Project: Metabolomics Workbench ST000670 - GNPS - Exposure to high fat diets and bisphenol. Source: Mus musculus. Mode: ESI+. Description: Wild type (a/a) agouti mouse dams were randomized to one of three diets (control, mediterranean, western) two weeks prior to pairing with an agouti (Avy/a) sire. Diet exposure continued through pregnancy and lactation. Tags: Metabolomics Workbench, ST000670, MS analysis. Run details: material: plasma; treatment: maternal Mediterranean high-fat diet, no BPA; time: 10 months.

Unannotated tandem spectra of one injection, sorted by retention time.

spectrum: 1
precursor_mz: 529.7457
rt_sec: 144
ions:
  184.073: 14
  185.077: 6
  186.077: 6
  471.306: 10
  508.368: 10
  526.378: 100
  527.380: 21

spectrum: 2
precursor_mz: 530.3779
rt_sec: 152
ions:
  427.279: 5
  471.305: 37
  501.377: 88
  530.379: 100

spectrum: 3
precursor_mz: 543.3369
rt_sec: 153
ions:
  104.108: 6
  341.308: 7
  427.279: 5
  471.306: 46
  501.376: 11
  506.361: 14
  530.380: 100
  543.336: 7

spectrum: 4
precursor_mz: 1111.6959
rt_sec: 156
ions:
  337.024: 14
  393.087: 16
  469.119: 12
  525.181: 48
  546.354: 30
  581.244: 100
  637.306: 41
  1111.711: 6

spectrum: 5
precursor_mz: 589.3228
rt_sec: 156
ions:
  59.063: 15
  419.188: 7
  553.255: 100
  553.398: 24

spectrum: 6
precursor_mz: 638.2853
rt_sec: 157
ions:
  337.025: 10
  393.087: 9
  394.091: 5
  469.118: 4
  525.181: 17
  526.185: 25
  581.244: 35
  582.248: 100
  621.311: 5

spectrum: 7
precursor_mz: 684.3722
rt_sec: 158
ions:
  525.179: 6
  581.244: 21
  583.250: 4
  637.307: 32
  639.315: 10
  661.326: 11
  682.364: 100
  684.370: 77

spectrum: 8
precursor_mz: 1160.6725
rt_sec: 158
ions:
  524.372: 100
  695.360: 36
  1160.671: 16

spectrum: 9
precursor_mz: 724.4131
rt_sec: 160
ions:
  88.113: 21
  581.244: 1
  637.305: 2
  659.286: 4
  675.262: 12
  724.411: 100

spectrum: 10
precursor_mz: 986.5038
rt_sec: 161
ions:
  581.243: 15
  637.306: 100
  638.310: 14
  654.331: 20
  659.287: 4
  682.363: 94
  683.368: 15
  738.419: 30

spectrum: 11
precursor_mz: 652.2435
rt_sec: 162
ions:
  151.096: 64
  184.073: 21
  347.317: 43
  364.343: 30
  581.230: 13
  635.289: 100
  637.304: 9

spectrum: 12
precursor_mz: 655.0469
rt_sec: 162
ions:
  525.183: 9
  526.187: 12
  581.246: 26
  582.248: 46
  637.308: 40
  638.310: 100

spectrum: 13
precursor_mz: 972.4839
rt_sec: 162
ions:
  581.246: 16
  582.249: 5
  637.307: 100
  638.314: 22
  654.335: 32
  655.339: 6
  972.489: 19

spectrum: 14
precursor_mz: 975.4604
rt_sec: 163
ions:
  581.244: 21
  582.248: 5
  637.308: 100
  638.312: 40
  639.316: 4
  654.334: 12
  655.338: 7
  659.289: 46
  660.293: 22
  972.486: 10
  972.991: 7
  975.468: 23

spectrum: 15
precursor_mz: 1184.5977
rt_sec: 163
ions:
  397.202: 5
  531.276: 100
  548.301: 8
  637.307: 14
  654.333: 5
  975.466: 7
  1184.603: 48

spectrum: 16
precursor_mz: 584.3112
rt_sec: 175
ions:
  159.080: 29
  175.015: 6
  231.078: 7
  483.194: 12
  501.296: 22
  538.386: 10
  539.257: 92
  560.368: 40
  584.313: 100

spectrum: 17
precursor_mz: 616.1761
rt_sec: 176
ions:
  159.081: 2
  483.192: 2
  498.147: 2
  539.257: 12
  557.163: 15
  560.372: 1
  584.314: 9
  584.425: 1
  616.178: 100

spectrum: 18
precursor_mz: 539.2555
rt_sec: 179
ions:
  104.107: 7
  124.998: 7
  149.023: 100
  159.079: 35
  167.032: 16
  175.012: 8
  184.072: 41
  185.077: 9
  265.251: 21
  339.290: 28
  357.300: 30
  391.289: 26
  521.377: 10
  539.254: 54

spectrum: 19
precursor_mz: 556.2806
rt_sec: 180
ions:
  159.079: 29
  175.015: 6
  184.072: 8
  231.076: 7
  373.101: 9
  483.193: 9
  521.375: 4
  539.256: 100
  539.389: 42

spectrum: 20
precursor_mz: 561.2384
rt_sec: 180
ions:
  159.080: 12
  175.015: 5
  301.060: 4
  357.069: 7
  373.097: 9
  375.091: 4
  483.190: 7
  539.256: 100
  539.393: 18
  556.273: 18
  556.440: 7
  561.236: 49

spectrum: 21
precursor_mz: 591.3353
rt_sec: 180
ions:
  59.062: 44
  60.066: 7
  119.086: 21
  502.302: 16
  532.278: 37
  539.255: 49
  539.383: 7
  546.286: 12
  556.277: 10
  556.432: 10
  561.128: 7
  561.238: 85
  561.370: 21
  591.335: 100

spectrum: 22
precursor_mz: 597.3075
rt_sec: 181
ions:
  59.062: 13
  436.166: 7
  455.136: 12
  532.278: 24
  537.279: 21
  539.253: 26
  546.281: 5
  555.301: 7
  561.235: 35
  574.319: 5
  591.336: 90
  591.401: 4
  591.446: 7
  597.305: 100

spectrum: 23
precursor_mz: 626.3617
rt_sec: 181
ions:
  88.112: 25
  433.385: 6
  455.139: 11
  532.281: 9
  537.273: 4
  539.248: 7
  539.290: 8
  561.368: 6
  574.332: 6
  591.335: 25
  597.307: 72
  597.450: 23
  597.471: 5
  626.362: 100

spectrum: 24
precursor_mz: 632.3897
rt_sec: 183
ions:
  88.114: 4
  102.128: 11
  435.170: 9
  531.274: 14
  533.277: 2
  545.279: 4
  559.174: 4
  570.181: 3
  576.331: 4
  615.181: 2
  618.183: 18
  618.379: 43
  618.466: 2
  632.381: 100

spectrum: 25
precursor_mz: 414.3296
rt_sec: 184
ions:
  88.113: 7
  107.071: 4
  275.258: 21
  276.268: 9
  284.296: 100
  396.328: 44

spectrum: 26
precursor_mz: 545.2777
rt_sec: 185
ions:
  119.085: 5
  183.041: 6
  229.003: 12
  263.128: 8
  379.110: 4
  397.203: 10
  435.169: 28
  531.274: 100
  545.278: 11

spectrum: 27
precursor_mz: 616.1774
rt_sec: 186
ions:
  498.153: 1
  553.257: 17
  557.166: 11
  589.327: 22
  614.212: 1
  616.177: 100

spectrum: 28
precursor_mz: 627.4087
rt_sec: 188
ions:
  165.091: 29
  219.174: 56
  431.388: 100
  607.423: 16
  624.447: 63
  627.411: 38

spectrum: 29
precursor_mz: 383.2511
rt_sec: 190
ions:
  341.236: 47
  359.246: 36
  367.282: 100
  381.297: 13
  383.255: 38

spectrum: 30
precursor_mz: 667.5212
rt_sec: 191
ions:
  323.224: 2
  327.221: 12
  341.237: 20
  345.233: 12
  359.247: 16
  367.282: 4
  369.337: 4
  383.247: 6
  383.331: 3
  515.311: 17
  574.385: 43
  607.499: 20
  625.507: 3
  667.520: 100

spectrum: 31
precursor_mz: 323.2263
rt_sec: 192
ions:
  56.967: 26
  56.972: 5
  305.137: 25
  323.224: 100

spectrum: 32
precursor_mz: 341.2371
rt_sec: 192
ions:
  59.066: 1
  152.061: 3
  155.077: 2
  198.075: 1
  253.146: 2
  258.135: 2
  261.140: 3
  323.215: 16
  341.234: 100

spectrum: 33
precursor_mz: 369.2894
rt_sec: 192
ions:
  191.055: 1
  323.202: 1
  323.227: 1
  323.254: 1
  341.092: 4
  341.236: 17
  359.249: 10
  364.261: 1
  369.288: 100

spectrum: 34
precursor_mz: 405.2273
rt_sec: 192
ions:
  149.023: 100
  167.034: 9
  279.160: 6
  341.236: 8
  350.314: 6
  359.241: 7
  369.289: 50
  391.199: 6
  391.284: 19

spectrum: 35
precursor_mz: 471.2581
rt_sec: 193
ions:
  327.221: 21
  341.236: 58
  345.231: 27
  359.248: 61
  360.247: 4
  369.287: 13
  383.244: 9
  383.286: 12
  401.287: 14
  405.233: 5
  443.186: 5
  443.269: 34
  443.341: 9
  471.257: 100

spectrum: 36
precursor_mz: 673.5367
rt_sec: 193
ions:
  219.174: 13
  329.243: 47
  367.282: 11
  384.191: 5
  597.404: 11
  602.356: 100
  673.536: 33

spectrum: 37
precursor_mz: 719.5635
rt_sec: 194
ions:
  219.172: 1
  329.243: 27
  367.283: 4
  389.267: 2
  393.282: 1
  597.406: 3
  602.356: 24
  613.518: 1
  673.535: 15
  717.238: 1
  719.560: 100

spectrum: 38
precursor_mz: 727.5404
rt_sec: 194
ions:
  327.221: 5
  329.244: 7
  341.235: 4
  345.230: 5
  359.247: 4
  383.249: 6
  443.268: 18
  602.354: 10
  607.496: 9
  667.517: 81
  673.538: 5
  719.559: 100
  727.540: 8

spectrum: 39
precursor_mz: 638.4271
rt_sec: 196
ions:
  59.062: 21
  618.184: 9
  618.327: 100
  638.427: 57

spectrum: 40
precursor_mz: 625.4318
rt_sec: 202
ions:
  175.144: 2
  198.192: 1
  211.173: 1
  228.191: 1
  367.281: 29
  367.310: 2
  431.176: 3
  431.241: 4
  431.256: 3
  431.339: 4
  431.387: 15
  565.200: 3
  565.263: 1
  625.432: 100

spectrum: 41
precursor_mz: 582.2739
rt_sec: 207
ions:
  184.073: 12
  453.124: 4
  509.187: 11
  534.393: 9
  552.404: 100
  565.250: 46
  582.274: 7

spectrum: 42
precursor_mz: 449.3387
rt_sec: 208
ions:
  59.062: 100
  250.976: 10
  279.101: 4
  284.295: 30
  379.361: 7
  449.339: 25

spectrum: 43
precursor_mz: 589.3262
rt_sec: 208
ions:
  184.073: 20
  560.414: 10
  578.417: 100
  589.332: 7

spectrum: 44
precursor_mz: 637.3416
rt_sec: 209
ions:
  184.074: 8
  353.191: 5
  560.404: 11
  578.421: 100
  581.283: 8
  589.319: 7
  637.343: 38

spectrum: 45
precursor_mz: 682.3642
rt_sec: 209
ions:
  581.265: 8
  637.303: 100
  654.332: 9
  659.291: 32
  682.360: 62

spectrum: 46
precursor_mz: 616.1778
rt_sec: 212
ions:
  425.325: 2
  425.346: 1
  478.350: 1
  478.390: 14
  498.148: 2
  557.164: 12
  614.209: 1
  616.178: 100

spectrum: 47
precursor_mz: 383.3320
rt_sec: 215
ions:
  67.055: 2
  81.068: 2
  201.127: 2
  247.250: 5
  275.274: 5
  293.285: 4
  310.312: 34
  357.021: 3
  381.259: 4
  381.281: 2
  381.304: 10
  381.317: 4
  383.331: 100

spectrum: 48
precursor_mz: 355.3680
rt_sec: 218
ions:
  59.063: 5
  101.102: 5
  307.964: 5
  310.313: 4
  332.293: 100
  338.342: 6
  355.370: 35

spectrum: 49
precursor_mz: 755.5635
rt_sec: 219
ions:
  126.021: 7
  337.252: 10
  355.264: 6
  462.268: 28
  480.278: 100
  498.289: 53
  738.534: 32
  755.563: 39

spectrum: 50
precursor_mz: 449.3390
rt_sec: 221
ions:
  59.062: 100
  423.342: 80
  449.337: 49

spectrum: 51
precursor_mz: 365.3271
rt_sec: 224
ions:
  67.054: 2
  109.103: 4
  123.119: 2
  198.081: 3
  247.048: 2
  280.995: 2
  282.143: 2
  298.307: 15
  320.301: 11
  341.095: 23
  341.297: 12
  341.311: 2
  347.303: 5
  365.323: 100

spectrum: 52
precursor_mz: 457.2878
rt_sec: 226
ions:
  289.099: 4
  341.236: 6
  345.160: 5
  355.252: 4
  359.247: 5
  381.298: 100
  397.295: 5
  401.224: 16
  457.286: 25

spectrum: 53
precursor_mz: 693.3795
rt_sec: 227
ions:
  59.062: 8
  353.188: 9
  595.300: 12
  633.177: 8
  651.357: 100
  668.388: 12
  693.379: 68

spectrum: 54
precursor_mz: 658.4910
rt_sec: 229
ions:
  133.064: 6
  177.091: 35
  347.315: 29
  391.291: 22
  413.267: 17
  433.386: 14
  436.343: 31
  450.346: 34
  450.385: 7
  450.425: 9
  459.254: 6
  617.160: 10
  617.202: 9
  658.492: 100

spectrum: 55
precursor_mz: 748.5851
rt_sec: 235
ions:
  358.308: 12
  413.267: 100
  512.418: 5
  748.588: 21

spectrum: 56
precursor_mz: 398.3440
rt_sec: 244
ions:
  149.023: 6
  173.052: 6
  177.042: 4
  195.017: 9
  195.052: 3
  219.057: 18
  237.099: 3
  279.093: 32
  279.153: 3
  279.232: 2
  328.298: 3
  340.306: 3
  381.243: 3
  398.343: 100

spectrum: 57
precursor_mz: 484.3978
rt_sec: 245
ions:
  240.157: 7
  297.284: 22
  392.291: 5
  409.335: 8
  430.249: 7
  430.389: 100
  430.428: 7
  439.343: 14
  439.393: 4
  449.446: 4
  467.325: 26
  467.392: 10
  484.403: 29

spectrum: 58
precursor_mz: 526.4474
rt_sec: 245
ions:
  88.113: 86
  89.065: 6
  136.092: 6
  184.074: 13
  327.204: 14
  341.228: 9
  430.386: 65
  467.331: 13
  484.121: 9
  484.280: 13
  484.340: 46
  484.397: 91
  509.406: 8
  526.445: 100

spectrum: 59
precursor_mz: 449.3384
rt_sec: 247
ions:
  59.062: 100
  413.265: 31
  429.240: 16
  449.336: 56

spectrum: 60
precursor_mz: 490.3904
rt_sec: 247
ions:
  100.113: 30
  371.245: 6
  413.268: 14
  449.336: 100
  490.389: 54
